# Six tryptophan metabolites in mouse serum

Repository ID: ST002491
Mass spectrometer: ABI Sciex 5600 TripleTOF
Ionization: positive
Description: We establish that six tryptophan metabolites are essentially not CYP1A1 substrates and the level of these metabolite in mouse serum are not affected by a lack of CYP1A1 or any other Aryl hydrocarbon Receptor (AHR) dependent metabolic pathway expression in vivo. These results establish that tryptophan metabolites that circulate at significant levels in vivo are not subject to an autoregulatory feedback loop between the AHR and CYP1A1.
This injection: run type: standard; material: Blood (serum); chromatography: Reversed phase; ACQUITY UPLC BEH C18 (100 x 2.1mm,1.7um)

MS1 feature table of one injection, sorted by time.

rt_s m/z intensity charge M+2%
272 157.081 1.1e2 - -
272 225.110 9.9e1 - -
272 120.968 6.4e1 - -
272 210.939 6.1e1 - -
272 199.097 5.7e1 - -
272 186.982 4.5e1 - -
275 294.863 6.6e1 - -
275 56.049 3.3e1 - -
277 328.232 3.2e2 - -
277 283.175 2.1e2 - -
277 309.201 1.3e2 - -
277 207.063 9.2e1 - -
277 158.096 7.2e1 - -
277 76.486 5.4e1 - -
280 239.089 2.1e2 - -
280 182.961 1.6e2 - -
280 275.892 1.5e2 - -
280 359.206 1.1e2 - -
280 386.153 1.1e2 - -
280 213.108 1.0e2 - -
280 77.342 8.6e1 - -
280 223.989 8.0e1 - -
280 235.173 6.8e1 - -
280 234.095 6.2e1 - -
280 183.101 6.0e1 - -
280 89.507 5.0e1 - -
280 95.954 3.5e1 - -
282 122.963 5.3e2 - -
282 82.996 1.8e2 - -
282 131.969 1.1e2 - -
282 177.091 8.9e1 - -
282 195.118 8.9e1 - -
282 301.073 8.8e1 - -
282 159.114 6.4e1 - -
282 234.940 5.8e1 - -
285 303.883 1.2e2 - -
285 102.091 7.4e1 - -
285 278.074 5.3e1 - -
285 123.963 5.3e1 - -
285 209.083 5.1e1 - -
